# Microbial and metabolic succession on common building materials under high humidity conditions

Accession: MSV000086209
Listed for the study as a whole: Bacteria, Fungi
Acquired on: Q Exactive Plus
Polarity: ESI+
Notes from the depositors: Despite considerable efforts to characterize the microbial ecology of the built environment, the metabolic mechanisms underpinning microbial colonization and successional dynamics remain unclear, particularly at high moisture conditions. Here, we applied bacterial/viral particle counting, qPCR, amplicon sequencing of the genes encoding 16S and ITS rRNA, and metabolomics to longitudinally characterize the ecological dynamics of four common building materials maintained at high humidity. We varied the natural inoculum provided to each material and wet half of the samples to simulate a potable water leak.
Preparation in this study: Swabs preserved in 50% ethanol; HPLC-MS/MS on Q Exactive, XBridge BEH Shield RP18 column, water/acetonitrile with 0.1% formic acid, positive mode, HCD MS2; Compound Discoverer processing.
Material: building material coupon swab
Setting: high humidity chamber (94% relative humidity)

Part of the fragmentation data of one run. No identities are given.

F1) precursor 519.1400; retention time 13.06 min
peak	m/z	Relative intensity
1	463.496	39
2	448.296	37
3	392.224	34
4	367.156	38
5	359.028	62
6	345.973	35
7	344.975	339
8	300.062	148
9	299.060	999
10	283.031	43
11	282.051	57
12	281.051	450
13	239.096	57
14	227.022	41
15	225.042	59
16	221.084	46
17	173.079	49
18	167.055	283
19	149.045	602
20	148.811	35
21	91.058	136
22	80.998	24
23	79.885	24
24	73.047	300
25	72.055	26
26	57.975	22

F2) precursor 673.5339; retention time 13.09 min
peak	m/z	Relative intensity
1	647.782	66
2	518.105	68
3	501.321	64
4	455.762	62
5	328.266	75
6	304.231	235
7	148.812	53
8	117.073	449
9	113.099	44
10	93.037	237
11	89.117	54
12	75.027	999

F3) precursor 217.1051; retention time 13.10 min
peak	m/z	Relative intensity
1	217.104	999
2	173.080	236
3	155.070	212
4	137.887	48

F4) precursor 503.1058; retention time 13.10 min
peak	m/z	Relative intensity
1	439.191	75
2	344.975	332
3	300.065	111
4	299.061	999
5	281.050	396
6	264.787	69
7	243.842	79
8	239.095	86
9	221.085	89
10	173.943	65
11	167.056	360
12	157.084	445
13	149.044	689
14	113.934	66
15	91.057	287
16	86.004	54
17	73.047	403

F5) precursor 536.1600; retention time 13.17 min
peak	m/z	Relative intensity
1	416.037	22
2	415.035	94
3	360.028	14
4	359.027	93
5	355.068	14
6	345.974	34
7	344.974	215
8	341.017	38
9	326.964	33
10	300.061	117
11	299.061	999
12	283.029	25
13	282.050	50
14	281.050	425
15	239.094	78
16	227.021	15
17	225.042	46
18	223.063	83
19	221.084	72
20	168.055	13
21	167.055	224
22	150.045	18
23	149.044	440
24	91.058	61
25	73.047	196

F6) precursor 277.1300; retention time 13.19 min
peak	m/z	Relative intensity
1	158.053	43
2	157.049	999
3	133.049	68
4	129.018	221
5	115.039	188
6	114.091	49
7	113.065	38
8	90.022	39
9	50.014	35

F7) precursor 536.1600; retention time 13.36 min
peak	m/z	Relative intensity
1	463.456	18
2	416.035	19
3	415.036	97
4	407.489	12
5	359.026	101
6	345.977	18
7	344.975	248
8	341.017	41
9	326.964	40
10	321.386	11
11	300.062	119
12	299.061	999
13	283.031	19
14	282.053	63
15	281.050	472
16	239.095	70
17	225.042	22
18	223.063	93
19	221.084	72
20	201.109	10
21	167.055	201
22	150.045	16
23	149.044	464
24	148.810	10
25	146.182	10
26	91.057	61
27	73.047	183

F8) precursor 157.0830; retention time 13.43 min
peak	m/z	Relative intensity
1	157.083	999
2	149.023	48
3	135.102	31
4	132.126	28
5	114.091	24
6	102.092	25
7	89.060	27

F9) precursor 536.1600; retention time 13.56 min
peak	m/z	Relative intensity
1	455.734	22
2	416.034	22
3	415.035	80
4	359.026	126
5	345.977	23
6	344.975	229
7	341.017	33
8	300.060	122
9	299.060	999
10	283.030	27
11	282.050	36
12	281.050	398
13	264.301	20
14	239.095	33
15	223.063	76
16	221.084	40
17	180.823	17
18	168.030	16
19	167.055	197
20	149.044	422
21	145.959	15
22	140.874	16
23	113.932	15
24	102.918	15
25	91.058	40
26	73.047	175
27	63.941	13

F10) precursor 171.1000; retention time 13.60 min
peak	m/z	Relative intensity
1	171.099	999
2	159.119	75
3	150.956	67
4	118.952	62
5	108.884	55
6	89.071	132
7	79.952	55
8	72.045	132
9	69.070	61
10	60.888	57

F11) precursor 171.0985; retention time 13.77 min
peak	m/z	Relative intensity
1	171.099	999
2	132.107	74
3	113.928	85
4	107.086	112
5	89.071	187
6	72.045	65
7	69.070	69
8	58.917	52
9	57.024	60
10	57.001	58

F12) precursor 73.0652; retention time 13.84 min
peak	m/z	Relative intensity
1	73.065	999
2	50.637	432

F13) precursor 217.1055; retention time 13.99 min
peak	m/z	Relative intensity
1	217.105	999
2	199.097	28
3	173.081	332
4	155.070	311
5	111.117	47
6	111.044	156
7	89.060	40
8	83.050	31
9	79.965	19
10	79.952	17
11	69.070	180

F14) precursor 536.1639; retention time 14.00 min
peak	m/z	Relative intensity
1	455.748	55
2	450.444	52
3	383.899	51
4	374.335	50
5	359.029	91
6	345.979	59
7	344.976	210
8	341.020	45
9	300.061	204
10	299.061	999
11	281.051	526
12	239.094	61
13	223.064	96
14	221.084	83
15	167.056	214
16	149.044	469
17	129.932	44
18	91.058	57
19	89.925	39
20	73.047	234
21	63.965	39

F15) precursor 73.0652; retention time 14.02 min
peak	m/z	Relative intensity
1	73.065	999
2	70.386	170
3	69.307	191
4	66.448	177
5	60.263	260
6	60.094	155
7	54.912	157
8	51.500	208

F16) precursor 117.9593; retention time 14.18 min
peak	m/z	Relative intensity
1	100.112	999
2	91.055	992
3	89.060	784
4	79.971	395
5	73.065	431
6	70.045	349
7	59.050	683
8	58.066	627

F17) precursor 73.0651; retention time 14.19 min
peak	m/z	Relative intensity
1	73.065	999
2	71.073	120
3	69.133	112
4	60.261	127
5	56.050	102
6	50.611	99

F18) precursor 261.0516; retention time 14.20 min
peak	m/z	Relative intensity
1	238.000	102
2	223.274	77
3	219.991	129
4	219.054	155
5	194.011	477
6	191.060	158
7	178.987	135
8	176.000	999
9	175.026	330
10	161.011	76
11	155.975	174
12	152.984	172
13	137.964	320
14	134.849	75
15	131.001	107
16	93.037	69
17	72.917	67
18	68.932	65
19	66.052	70

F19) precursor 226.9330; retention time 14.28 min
peak	m/z	Relative intensity
1	186.955	92
2	181.950	127
3	163.962	131
4	163.940	839
5	161.969	453
6	161.945	62
7	145.954	236
8	145.929	160
9	143.959	730
10	141.983	49
11	141.958	63
12	140.996	71
13	139.988	160
14	135.945	139
15	128.951	176
16	127.975	72
17	119.975	283
18	118.967	40
19	117.980	999
20	116.972	182
21	116.952	67
22	115.964	217
23	114.972	110
24	114.956	209
25	114.092	76
26	113.964	111
27	105.935	52
28	101.965	193
29	100.957	61
30	99.969	647
31	98.962	210
32	96.961	138
33	74.938	42
34	73.945	85
35	57.935	41
36	55.935	52

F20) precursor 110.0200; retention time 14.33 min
peak	m/z	Relative intensity
1	96.010	138
2	87.004	999
3	72.938	362
4	69.070	73

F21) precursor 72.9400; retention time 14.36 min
peak	m/z	Relative intensity
1	72.938	999
2	56.050	539
3	55.055	752
4	53.417	347
5	53.148	361
6	50.638	338

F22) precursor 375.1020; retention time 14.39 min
peak	m/z	Relative intensity
1	306.956	76
2	288.839	199
3	253.882	70
4	249.113	78
5	236.879	81
6	231.103	207
7	211.931	303
8	193.921	183
9	182.155	48
10	131.973	90
11	113.964	999

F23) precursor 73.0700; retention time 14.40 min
peak	m/z	Relative intensity
1	55.055	999
2	53.415	683
3	50.003	832

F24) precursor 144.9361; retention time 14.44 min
peak	m/z	Relative intensity
1	128.971	22
2	128.951	466
3	128.019	36
4	127.972	25
5	126.972	135
6	124.015	65
7	123.964	72
8	122.964	24
9	122.019	999
10	121.966	139
11	114.971	249
12	114.028	34
13	113.964	142
14	110.009	40
15	105.954	107
16	105.070	17
17	104.954	21
18	104.009	281
19	103.956	169
20	100.112	388
21	100.076	21
22	97.008	21
23	96.961	298
24	88.969	21
25	86.993	17
26	86.060	21
27	85.946	30
28	83.086	20
29	81.071	37
30	78.998	34
31	73.066	40
32	72.938	20
33	70.942	17
34	62.930	30
35	59.050	18
36	55.935	61

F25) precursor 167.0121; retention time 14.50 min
peak	m/z	Relative intensity
1	151.096	40
2	149.096	29
3	149.044	18
4	149.023	191
5	144.982	21
6	143.966	34
7	126.972	252
8	126.956	84
9	125.986	47
10	125.964	122
11	121.101	26
12	113.964	32
13	112.976	11
14	111.020	83
15	109.065	25
16	108.961	27
17	107.085	44
18	105.034	20
19	102.970	64
20	102.948	29
21	94.966	29
22	93.070	23
23	89.060	43
24	87.044	22
25	85.946	47
26	84.960	999
27	84.938	43
28	73.065	165
29	59.050	40

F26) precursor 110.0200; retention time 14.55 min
peak	m/z	Relative intensity
1	98.008	12
2	97.010	62
3	96.010	110
4	93.070	12
5	90.948	70
6	89.003	21
7	88.005	147
8	87.004	999
9	79.018	19
10	77.999	98
11	72.938	184
12	70.013	13
13	69.071	44
14	67.055	12
15	56.966	22

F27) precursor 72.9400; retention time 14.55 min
peak	m/z	Relative intensity
1	72.938	999
2	64.283	371
3	60.823	404
4	59.017	330
5	55.931	365
6	55.055	567
7	51.560	307
8	50.134	295

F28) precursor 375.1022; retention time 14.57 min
peak	m/z	Relative intensity
1	306.955	78
2	306.850	78
3	288.838	310
4	253.880	94
5	249.115	71
6	236.878	173
7	231.104	235
8	211.930	354
9	208.882	51
10	207.032	65
11	201.864	56
12	193.920	98
13	190.137	44
14	148.809	54
15	131.974	92
16	113.964	999
17	103.969	41
18	72.938	41
19	72.917	39
20	52.066	32

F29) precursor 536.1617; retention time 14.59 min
peak	m/z	Relative intensity
1	470.687	65
2	344.977	259
3	300.063	231
4	299.061	999
5	281.051	297
6	239.097	80
7	221.086	57
8	167.055	231
9	149.045	496
10	90.020	67
11	73.047	98

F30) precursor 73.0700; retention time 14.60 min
peak	m/z	Relative intensity
1	62.195	697
2	56.050	999
3	51.880	784
4	50.638	805

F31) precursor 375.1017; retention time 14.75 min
peak	m/z	Relative intensity
1	306.850	165
2	288.839	317
3	270.828	91
4	263.203	89
5	253.882	97
6	236.877	108
7	231.103	111
8	211.931	134
9	131.973	101
10	113.964	999
11	75.946	63
12	64.048	57
13	53.026	52

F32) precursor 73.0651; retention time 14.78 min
peak	m/z	Relative intensity
1	73.065	999
2	67.525	137
3	62.319	127
4	51.427	116

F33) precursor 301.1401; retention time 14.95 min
peak	m/z	Relative intensity
1	301.140	326
2	297.838	84
3	275.228	76
4	254.888	490
5	250.893	90
6	237.908	137
7	236.878	999
8	226.895	135
9	224.901	79
10	218.868	333
11	208.883	399
12	206.888	447
13	113.936	131
14	71.876	64
15	51.936	59
